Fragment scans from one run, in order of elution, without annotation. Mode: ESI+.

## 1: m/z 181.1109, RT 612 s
[79.055,40]
[91.054,29]
[93.070,72]
[95.084,43]
[105.071,39]
[107.086,100]
[121.064,32]
[121.101,51]
[135.116,90]
[163.110,27]

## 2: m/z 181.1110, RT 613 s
[79.054,33]
[81.069,20]
[91.055,32]
[93.070,71]
[95.084,34]
[105.070,32]
[107.085,100]
[121.102,44]
[135.116,62]
[163.111,22]

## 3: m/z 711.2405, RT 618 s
[147.043,100]
[148.045,5]
[151.069,5]
[165.051,16]
[177.054,63]
[178.060,7]
[291.083,7]
[309.093,23]
[310.100,14]
[339.105,9]

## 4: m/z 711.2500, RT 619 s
[147.044,100]
[148.049,9]
[165.056,10]
[177.055,21]
[280.116,4]
[291.087,5]
[309.091,28]
[310.104,7]
[385.163,7]
[662.059,4]

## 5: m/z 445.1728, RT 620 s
[166.061,12]
[181.087,100]
[182.091,12]
[195.064,86]
[196.066,8]
[209.078,9]
[219.099,16]
[231.103,6]
[247.098,6]
[415.168,9]

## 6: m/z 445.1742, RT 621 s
[166.060,12]
[181.087,100]
[182.087,10]
[188.084,3]
[195.066,60]
[196.071,6]
[209.082,5]
[219.102,8]
[247.096,8]
[415.173,5]

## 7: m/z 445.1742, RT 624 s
[181.087,100]
[182.088,10]
[188.082,5]
[195.065,32]
[196.069,5]
[219.103,17]
[247.097,10]
[249.115,5]
[415.173,9]
[416.174,3]

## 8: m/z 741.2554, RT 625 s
[177.054,100]
[178.059,12]
[195.064,3]
[321.088,5]
[339.112,22]
[340.106,4]

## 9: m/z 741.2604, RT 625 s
[177.055,100]
[178.059,13]
[321.099,3]
[339.105,20]
[340.114,3]

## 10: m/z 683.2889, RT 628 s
[137.056,15]
[149.097,100]
[150.101,11]
[167.106,18]
[293.140,9]
[311.148,55]
[312.157,15]
[337.148,9]
[355.158,14]
[355.197,12]

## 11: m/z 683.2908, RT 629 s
[137.060,9]
[149.095,100]
[150.096,12]
[167.106,20]
[293.133,16]
[311.146,52]
[312.155,15]
[327.141,14]
[355.156,13]
[356.153,8]

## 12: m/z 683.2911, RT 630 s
[149.096,100]
[150.100,10]
[151.073,8]
[167.107,29]
[293.133,13]
[311.148,43]
[312.149,10]
[327.150,11]
[337.144,9]
[355.155,17]

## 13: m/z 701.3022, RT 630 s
[121.099,8]
[149.096,100]
[150.101,8]
[167.108,38]
[293.132,17]
[311.146,94]
[312.151,24]
[327.143,8]
[329.157,29]
[355.154,15]

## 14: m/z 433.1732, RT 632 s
[167.071,35]
[181.087,28]
[204.077,24]
[205.085,26]
[217.090,13]
[219.102,100]
[220.106,14]
[231.101,35]
[249.111,16]
[344.127,26]

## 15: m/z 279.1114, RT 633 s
[145.066,13]
[188.084,76]
[189.086,27]
[202.095,12]
[204.075,100]
[205.080,15]
[218.097,12]
[219.102,85]
[231.102,47]
[232.102,14]

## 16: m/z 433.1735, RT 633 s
[167.070,21]
[173.059,12]
[181.086,29]
[204.076,18]
[205.087,28]
[217.088,12]
[219.102,100]
[220.105,13]
[231.102,25]
[344.123,33]

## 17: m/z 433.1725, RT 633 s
[167.071,35]
[181.085,30]
[204.079,16]
[205.085,30]
[217.085,17]
[219.102,100]
[220.103,12]
[231.101,24]
[249.113,12]
[344.126,35]

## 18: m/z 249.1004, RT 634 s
[158.068,10]
[159.080,13]
[174.068,58]
[175.069,13]
[188.081,19]
[189.055,16]
[189.090,100]
[190.094,13]
[201.090,28]
[231.102,10]

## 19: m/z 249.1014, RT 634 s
[156.047,11]
[158.071,15]
[159.077,10]
[174.066,46]
[175.073,15]
[188.086,20]
[189.089,100]
[201.088,44]
[202.095,9]
[204.072,18]

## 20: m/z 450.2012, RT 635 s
[81.031,15]
[167.075,25]
[181.087,37]
[205.084,50]
[207.102,16]
[217.087,15]
[219.100,100]
[220.101,20]
[231.100,21]
[279.126,16]

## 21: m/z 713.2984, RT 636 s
[137.058,6]
[149.096,100]
[150.098,14]
[167.106,27]
[219.098,7]
[279.120,11]
[293.135,12]
[311.147,72]
[312.153,11]
[385.166,13]

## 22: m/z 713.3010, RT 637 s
[137.061,4]
[149.096,100]
[150.099,10]
[167.107,25]
[219.103,5]
[279.121,11]
[293.137,12]
[311.149,61]
[312.152,11]
[385.161,9]

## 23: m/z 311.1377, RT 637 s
[79.055,14]
[81.032,10]
[85.028,17]
[93.070,40]
[105.068,10]
[109.027,10]
[121.101,30]
[149.096,100]
[150.102,9]
[167.108,19]

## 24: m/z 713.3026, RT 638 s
[137.057,4]
[149.096,100]
[150.100,10]
[167.106,23]
[235.095,4]
[279.122,10]
[293.138,10]
[311.149,65]
[312.150,12]
[385.166,11]

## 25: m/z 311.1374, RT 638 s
[77.038,9]
[79.056,15]
[81.033,11]
[85.028,9]
[93.069,46]
[105.068,12]
[121.101,39]
[149.096,100]
[150.097,21]
[167.104,28]

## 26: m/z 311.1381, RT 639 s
[79.054,9]
[81.035,10]
[85.027,12]
[93.069,33]
[95.090,6]
[105.070,6]
[121.101,27]
[149.095,100]
[150.101,16]
[167.106,12]

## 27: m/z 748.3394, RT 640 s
[149.098,61]
[167.105,48]
[235.098,12]
[279.116,26]
[293.138,14]
[311.149,100]
[312.152,22]
[329.160,26]
[385.167,21]
[403.174,10]

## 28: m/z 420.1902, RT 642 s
[137.059,100]
[175.075,41]
[181.086,62]
[187.075,19]
[204.077,18]
[205.090,15]
[219.102,80]
[231.099,15]
[233.116,16]
[355.163,15]

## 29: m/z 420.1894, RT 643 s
[137.059,98]
[175.076,62]
[181.086,63]
[187.074,30]
[204.077,23]
[205.085,19]
[219.102,100]
[231.100,19]
[249.111,33]
[367.154,18]

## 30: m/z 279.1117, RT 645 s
[145.064,15]
[188.083,100]
[189.086,19]
[204.078,79]
[205.083,9]
[218.094,9]
[219.102,75]
[220.104,10]
[231.102,67]
[232.102,11]

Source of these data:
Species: Eremophila macdonnellii
Acquired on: micrOTOF-Q II
Study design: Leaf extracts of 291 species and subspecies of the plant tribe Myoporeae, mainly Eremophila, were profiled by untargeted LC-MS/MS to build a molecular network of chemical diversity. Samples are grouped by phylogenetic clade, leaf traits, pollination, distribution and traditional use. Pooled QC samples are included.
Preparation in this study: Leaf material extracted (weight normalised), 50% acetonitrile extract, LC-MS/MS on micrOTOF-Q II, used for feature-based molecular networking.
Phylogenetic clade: h
Setting: eremean
Material: leaf extract
Title: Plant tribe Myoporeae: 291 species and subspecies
